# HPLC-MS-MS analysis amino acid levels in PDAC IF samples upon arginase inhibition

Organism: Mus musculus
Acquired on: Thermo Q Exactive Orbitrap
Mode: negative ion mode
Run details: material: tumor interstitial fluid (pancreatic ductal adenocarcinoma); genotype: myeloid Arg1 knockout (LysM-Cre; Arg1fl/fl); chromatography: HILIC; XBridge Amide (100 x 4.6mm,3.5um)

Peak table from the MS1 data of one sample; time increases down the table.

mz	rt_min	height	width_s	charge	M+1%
431.220	3.77	1.5e5	7	-	-
130.957	3.77	7.7e4	7	-	-
122.000	3.77	6.6e4	144	-	-
345.244	3.79	6.9e5	10	-	-
269.046	3.79	6.4e5	10	-	-
165.019	3.79	5.1e5	27	-	-
316.075	3.79	3.1e5	6	-	-
91.030	3.79	2.9e5	22	-	-
383.237	3.79	2.5e5	10	-	-
255.661	3.79	2.4e5	13	-	-
327.291	3.79	2.1e5	10	-	-
85.005	3.79	2.0e5	31	-	-
247.028	3.79	2.0e5	7	-	-
248.974	3.79	1.8e5	30	-	-
230.965	3.79	1.3e5	6	-	-
69.009	3.81	4.5e5	99	-	-
325.275	3.81	2.8e5	10	-	-
417.086	3.81	1.7e5	9	-	-
335.237	3.81	1.3e5	7	-	-
162.056	3.81	1.0e5	13	-	-
60.020	3.81	1.0e5	9	-	-
255.067	3.81	1.0e5	13	-	-
99.045	3.81	6.2e4	19	-	-
323.259	3.83	6.0e5	11	-	-
136.892	3.83	4.6e5	9	-	-
333.220	3.83	3.6e5	7	-	-
219.091	3.83	3.6e5	10	-	-
255.121	3.83	3.1e5	14	-	-
307.205	3.83	2.4e5	9	-	-
275.202	3.83	2.4e5	11	-	-
407.007	3.83	2.2e5	6	-	-
135.895	3.83	1.7e5	11	-	-
357.220	3.83	1.6e5	6	-	-
255.010	3.83	1.5e5	7	-	-
335.219	3.83	1.4e5	7	-	-
247.170	3.86	6.8e5	10	1	16
138.020	3.86	2.6e5	10	-	-
433.229	3.86	1.8e5	6	-	-
213.964	3.86	1.7e5	12	-	-
329.190	3.86	1.3e5	7	-	-
299.026	3.86	1.1e5	7	-	-
190.884	3.86	9.8e4	13	-	-
237.186	3.86	8.8e4	9	-	-
239.092	3.86	8.4e4	9	-	-
317.213	3.88	7.2e5	12	1	21
157.901	3.88	4.9e5	5	-	-
331.205	3.88	3.6e5	15	-	-
213.186	3.88	3.3e5	12	-	-
430.014	3.88	2.6e5	5	-	-
307.228	3.88	2.2e5	9	-	-
333.202	3.88	1.3e5	12	-	-
211.056	3.88	1.1e5	9	-	-
150.002	3.88	1.1e5	15	-	-
449.364	3.88	9.9e4	13	-	-
199.850	3.88	9.9e4	6	-	-
283.228	3.88	8.8e4	16	-	-
136.040	3.88	8.6e4	22	-	-
447.349	3.91	1.2e5	16	1	38
344.155	3.91	1.0e5	10	-	-
431.051	3.91	8.0e4	10	-	-
400.003	3.93	6.9e5	10	1	15
405.229	3.93	3.3e5	10	-	-
211.170	3.93	1.8e5	12	-	-
144.039	3.93	1.2e5	7	-	-
245.140	3.93	1.1e5	12	-	-
292.200	3.93	1.1e5	9	-	-
128.053	3.93	9.6e4	16	-	-
305.161	3.96	5.1e5	12	1	15
339.145	3.96	3.3e5	12	-	-
177.165	3.96	2.9e5	10	-	-
310.154	3.96	2.9e5	10	-	-
473.364	3.96	1.2e5	12	-	-
445.333	3.96	1.1e5	18	-	-
146.025	3.96	1.1e5	20	-	-
475.380	3.96	7.8e4	15	-	-
150.056	3.96	7.6e4	15	-	-
253.181	3.96	7.3e4	23	-	-
373.296	3.96	7.3e4	6	-	-
209.155	3.96	6.6e4	7	-	-
477.177	3.96	6.4e4	12	-	-
171.066	3.96	4.0e4	9	-	-
250.133	3.98	3.1e5	10	-	-
167.878	3.98	1.7e5	12	-	-
169.878	3.98	1.6e5	10	-	-
185.155	3.98	1.5e5	13	-	-
155.072	3.98	1.0e5	23	-	-
378.994	3.98	7.7e4	18	-	-
266.078	3.98	5.6e4	7	-	-
238.153	3.98	5.1e4	6	-	-
148.907	4.01	6.3e5	7	-	-
376.997	4.01	2.5e5	16	-	-
305.189	4.01	1.9e5	12	1	22
255.197	4.01	1.6e5	10	-	-
257.213	4.01	1.5e5	16	-	-
219.139	4.01	7.5e4	10	-	-
393.205	4.01	6.0e4	9	-	-
163.061	4.01	5.3e4	7	-	-
281.212	4.03	4.4e5	9	1	15
303.173	4.03	3.3e5	9	1	18
417.156	4.03	1.4e5	10	-	-
359.223	4.03	8.8e4	16	-	-
291.145	4.03	7.7e4	13	-	-
164.072	4.03	6.7e4	71	-	-
365.174	4.03	6.4e4	7	-	-
185.082	4.03	6.4e4	25	-	-
123.045	4.06	5.4e5	13	-	-
447.135	4.06	4.5e5	7	1	24
315.173	4.06	2.4e5	10	1	18
68.996	4.06	1.4e5	12	-	-
253.051	4.06	1.3e5	17	-	-
361.200	4.06	1.0e5	7	-	-
379.216	4.06	7.9e4	10	-	-
283.155	4.06	5.7e4	9	-	-
148.907	4.08	7.2e5	7	-	-
265.181	4.08	7.1e5	13	1	17
277.158	4.08	6.9e5	10	1	15
116.907	4.08	6.0e5	12	-	-
157.872	4.08	5.9e5	7	-	-
118.904	4.08	5.3e5	12	-	-
160.897	4.08	5.0e5	12	-	-
162.894	4.08	4.7e5	13	-	-
483.370	4.08	3.7e5	7	1	31
180.879	4.08	3.6e5	6	-	-
339.158	4.08	3.3e5	9	-	-
323.184	4.08	2.5e5	7	-	-
361.239	4.08	2.3e5	10	1	20
120.901	4.08	1.8e5	13	-	-
335.223	4.08	1.8e5	20	1	24
134.865	4.08	1.5e5	16	-	-
164.891	4.08	1.5e5	12	-	-
485.385	4.08	1.4e5	6	-	-
159.870	4.08	1.3e5	6	-	-
377.174	4.08	1.3e5	9	-	-
257.176	4.08	1.2e5	17	-	-
337.169	4.08	1.2e5	9	-	-
341.173	4.08	9.0e4	7	-	-
325.200	4.08	8.4e4	6	-	-
393.301	4.08	7.9e4	10	-	-
217.018	4.08	7.2e4	7	-	-
173.987	4.08	7.1e4	9	-	-
261.186	4.08	7.0e4	9	-	-
60.297	4.08	6.4e4	7	-	-
453.132	4.08	5.9e4	10	-	-
386.234	4.08	4.8e4	6	-	-
102.056	4.08	4.7e4	98	-	-
205.075	4.08	4.1e4	6	-	-
307.191	4.08	3.7e4	7	-	-
139.051	4.08	3.5e4	86	-	-
121.039	4.08	3.4e4	13	-	-
247.810	4.11	6.8e5	6	-	-
236.117	4.11	3.4e5	10	-	-
296.138	4.11	3.2e5	9	-	-
249.808	4.11	2.7e5	6	-	-
183.139	4.11	1.3e5	13	-	-
417.300	4.11	1.1e5	11	-	-
241.191	4.11	9.3e4	10	-	-
218.997	4.11	5.0e4	16	-	-
367.249	4.11	4.6e4	9	-	-
127.040	4.11	4.0e4	13	-	-
207.012	4.13	6.7e5	9	1	10
479.338	4.13	5.3e5	7	1	31
481.354	4.13	5.1e5	7	1	31
251.142	4.13	4.8e5	11	1	14
337.142	4.13	3.9e5	7	-	-
321.169	4.13	3.3e5	7	-	-
163.113	4.13	2.9e5	7	-	-
293.176	4.13	2.3e5	9	1	19
468.932	4.13	1.4e5	7	-	-
283.109	4.13	1.0e5	7	-	-
209.118	4.13	9.9e4	10	-	-
228.799	4.13	9.5e4	7	-	-
471.348	4.13	3.6e4	12	-	-
226.801	4.15	5.0e5	7	-	-
217.836	4.15	4.7e5	7	-	-
114.936	4.15	3.8e5	44	-	-
193.124	4.15	3.5e5	9	1	14
227.166	4.15	2.8e5	8	-	-
279.124	4.15	2.3e5	9	-	-
229.181	4.15	2.0e5	9	-	-
116.935	4.15	1.8e5	41	-	-
315.734	4.15	1.5e5	5	-	-
335.154	4.15	1.2e5	7	-	-
377.200	4.15	1.1e5	10	-	-
149.134	4.15	1.1e5	10	-	-
255.088	4.15	1.1e5	7	-	-
269.139	4.15	6.8e4	13	-	-
225.008	4.15	5.9e4	6	-	-
263.166	4.15	5.0e4	10	-	-
132.900	4.15	4.6e4	10	-	-
191.056	4.15	3.5e4	13	-	-
157.087	4.18	2.9e5	7	-	-
91.030	4.18	2.0e5	7	-	-
127.897	4.18	1.3e5	24	-	-
497.167	4.18	1.1e5	7	-	-
223.798	4.18	7.5e4	9	-	-
221.801	4.18	5.7e4	7	-	-
147.947	4.18	5.4e4	26	-	-
459.132	4.18	4.8e4	6	-	-
347.200	4.18	3.9e4	6	-	-
125.900	4.20	5.0e5	20	-	-
313.238	4.20	3.9e5	8	2	31
311.223	4.20	2.7e5	11	1	24
155.108	4.20	2.4e5	7	-	-
167.108	4.20	2.1e5	7	-	-
483.177	4.20	2.1e5	7	-	-
455.338	4.20	1.6e5	6	-	-
236.078	4.20	1.4e5	6	-	-
453.323	4.20	1.3e5	6	-	-
241.072	4.20	1.3e5	7	-	-
467.203	4.20	1.1e5	7	-	-
147.118	4.20	1.1e5	7	-	-
313.142	4.20	1.0e5	7	-	-
391.286	4.20	9.7e4	10	-	-
311.127	4.20	9.0e4	6	-	-
481.188	4.20	8.6e4	6	-	-
314.242	4.20	7.8e4	6	-	-
309.207	4.20	7.7e4	8	-	-
463.344	4.20	7.3e4	8	-	-
273.126	4.20	7.2e4	6	-	-
349.216	4.20	6.6e4	6	-	-
297.147	4.20	6.1e4	6	-	-
167.020	4.20	5.0e4	6	-	-
227.129	4.20	4.8e4	10	-	-
391.177	4.20	4.8e4	6	-	-
271.119	4.20	4.1e4	7	-	-
185.118	4.22	5.6e5	7	-	-
211.134	4.22	4.4e5	7	1	15
209.095	4.22	4.2e5	7	-	-
333.208	4.22	2.8e5	9	1	25
389.192	4.22	2.7e5	7	1	27
253.145	4.22	2.4e5	7	-	-
129.019	4.22	2.2e5	32	-	-
436.284	4.22	2.0e5	7	-	-
143.108	4.22	1.8e5	14	-	-
216.985	4.22	1.8e5	11	-	-
249.126	4.22	1.8e5	6	-	-
465.167	4.22	1.7e5	7	-	-
297.135	4.22	1.6e5	6	-	-
163.077	4.22	1.6e5	7	-	-
498.290	4.22	1.6e5	9	-	-
383.244	4.22	1.5e5	7	-	-
315.197	4.22	1.4e5	11	-	-
201.150	4.22	1.4e5	7	-	-
353.234	4.22	1.4e5	9	-	-
171.012	4.22	1.4e5	6	-	-
163.040	4.22	1.3e5	11	-	-
357.156	4.22	1.2e5	7	-	-
479.130	4.22	1.2e5	9	-	-
496.274	4.22	1.2e5	6	-	-
464.315	4.22	1.2e5	7	-	-
149.001	4.22	1.1e5	23	-	-
369.229	4.22	1.1e5	7	-	-
285.207	4.22	1.1e5	7	-	-
379.249	4.22	1.1e5	8	-	-
283.191	4.22	1.1e5	9	-	-
297.169	4.22	8.4e4	6	-	-
183.103	4.22	7.6e4	10	-	-
199.134	4.22	7.2e4	10	-	-
251.130	4.22	7.1e4	11	-	-
295.153	4.22	7.0e4	7	-	-
287.223	4.22	6.9e4	6	-	-
389.270	4.22	6.4e4	7	-	-
233.118	4.22	6.3e4	6	-	-
281.176	4.22	5.9e4	6	-	-
311.154	4.22	4.6e4	6	-	-
171.066	4.22	4.2e4	16	-	-
242.176	4.22	4.2e4	6	-	-
461.328	4.22	4.1e4	6	-	-
121.102	4.22	4.0e4	6	-	-
333.111	4.25	1.7e5	7	-	-
410.201	4.25	1.3e5	9	-	-
92.048	4.25	4.5e4	64	-	-
190.949	4.25	3.9e4	11	-	-
174.099	4.25	3.6e4	58	-	-
175.001	4.27	6.4e4	13	-	-
96.970	4.27	3.8e4	13	-	-
309.075	4.27	3.2e4	9	-	-
173.004	4.30	1.8e5	13	-	-
192.959	4.30	8.5e4	22	-	-
267.090	4.30	4.4e4	19	-	-
226.996	4.30	3.7e4	20	-	-
126.920	4.30	3.5e4	12	-	-
201.026	4.32	3.5e5	23	1	13
208.935	4.32	2.9e5	11	-	-
126.900	4.32	1.7e5	9	-	-
210.932	4.32	1.2e5	16	-	-
130.957	4.32	9.3e4	38	-	-
234.976	4.32	8.8e4	38	-	-
203.997	4.32	7.2e4	13	-	-
250.982	4.32	6.8e4	10	-	-
84.952	4.32	6.7e4	50	-	-
156.984	4.32	5.9e4	11	-	-
126.898	4.32	4.8e4	9	-	-
132.954	4.32	4.3e4	24	-	-
140.972	4.32	3.6e4	73	-	-
117.056	4.32	3.5e4	63	-	-
232.925	4.32	3.4e4	9	-	-
252.978	4.32	2.9e4	7	-	-
191.020	4.32	2.8e4	10	-	-
209.934	4.32	2.8e4	9	-	-
156.938	4.32	2.3e4	69	-	-
172.958	4.34	1.3e5	18	-	-
126.945	4.34	8.2e4	23	-	-
314.980	4.34	7.8e4	23	-	-
126.911	4.34	7.7e4	26	-	-
299.006	4.34	7.1e4	17	-	-
237.994	4.34	7.0e4	12	-	-
126.867	4.34	6.4e4	10	-	-
127.055	4.34	6.1e4	19	-	-
141.022	4.34	6.0e4	42	-	-
400.003	4.34	5.8e4	7	-	-
468.932	4.34	5.7e4	13	-	-
286.912	4.34	4.3e4	15	-	-
127.015	4.34	3.7e4	73	-	-
336.971	4.34	3.4e4	28	-	-
269.045	4.34	3.3e4	12	-	-
173.995	4.34	3.3e4	13	-	-
109.029	4.34	3.0e4	17	-	-
68.996	4.34	2.9e4	32	-	-
168.989	4.34	2.9e4	6	-	-
119.025	4.34	2.8e4	32	-	-
203.002	4.34	2.8e4	6	-	-
159.992	4.34	2.8e4	67	-	-
154.023	4.34	2.7e4	23	-	-
144.040	4.34	2.3e4	10	-	-
126.031	4.34	2.3e4	59	-	-
150.902	4.34	2.0e4	13	-	-
141.193	4.34	2.0e4	10	-	-
119.039	4.34	2.0e4	8	-	-
126.910	4.37	1.8e5	54	-	-
231.992	4.37	1.0e5	15	-	-
142.975	4.37	9.2e4	52	-	-
141.023	4.37	9.0e4	45	-	-
235.974	4.37	4.9e4	10	-	-
131.071	4.37	4.7e4	76	-	-
190.982	4.37	4.3e4	22	-	-
220.996	4.37	4.0e4	20	-	-
138.988	4.37	3.4e4	29	-	-
171.028	4.37	3.3e4	32	-	-
320.997	4.37	3.2e4	25	-	-
352.945	4.37	2.9e4	33	-	-
157.044	4.37	2.6e4	68	-	-
180.088	4.37	2.5e4	62	-	-
99.045	4.37	2.4e4	70	-	-
287.002	4.37	2.4e4	9	-	-
148.044	4.37	2.1e4	22	-	-
103.040	4.39	3.0e5	64	-	-
82.954	4.39	2.1e5	51	-	-
126.900	4.39	1.7e5	16	-	-
127.001	4.39	1.6e5	61	-	-
126.909	4.39	1.4e5	44	-	-
143.021	4.39	9.6e4	145	-	-
110.025	4.39	4.7e4	82	-	-
141.009	4.39	4.0e4	39	-	-
194.956	4.39	3.2e4	20	-	-
127.981	4.39	2.6e4	17	-	-
326.111	4.39	2.3e4	25	-	-
167.837	4.41	3.0e4	13	-	-
178.881	4.44	3.8e5	22	-	-
157.872	4.44	1.7e5	28	-	-
180.879	4.44	1.4e5	23	-	-
154.058	4.44	4.2e4	43	-	-
100.934	4.44	2.8e4	36	-	-
247.810	4.46	6.0e5	21	-	-
155.874	4.46	3.3e5	35	-	-
249.808	4.46	2.5e5	22	-	-
89.028	4.46	6.0e4	28	-	-
351.708	4.46	5.3e4	38	-	-
159.869	4.46	4.9e4	28	-	-
126.921	4.46	4.5e4	21	-	-
60.020	4.46	4.5e4	13	-	-
201.982	4.46	2.6e4	16	-	-
141.036	4.46	2.0e4	6	-	-
147.912	4.46	2.0e4	19	-	-
148.907	4.49	4.0e5	10	-	-
126.901	4.49	1.9e5	16	-	-
126.866	4.49	8.3e4	13	-	-
156.986	4.49	5.7e4	20	-	-
300.870	4.49	3.5e4	22	-	-
148.062	4.49	2.5e4	64	-	-
119.032	4.49	2.3e4	15	-	-
143.054	4.49	2.3e4	9	-	-
231.175	4.49	2.1e4	15	-	-
114.056	4.51	5.0e5	251	-	-
160.842	4.51	5.5e4	16	-	-
126.607	4.51	5.1e4	19	-	-
167.932	4.51	3.7e4	28	-	-
150.002	4.51	2.3e4	29	-	-
249.007	4.51	2.0e4	38	-	-
182.046	4.54	1.9e5	50	-	-
235.954	4.54	5.5e4	19	-	-
129.051	4.54	4.5e4	22	-	-
89.044	4.54	3.5e4	82	-	-
188.906	4.54	3.3e4	15	-	-
91.051	4.54	2.6e4	69	-	-
209.853	4.54	2.2e4	15	-	-
200.023	4.54	2.1e4	17	-	-
162.077	4.54	1.8e4	17	-	-
306.924	4.56	5.2e5	30	1	6
211.883	4.56	1.5e5	36	-	-
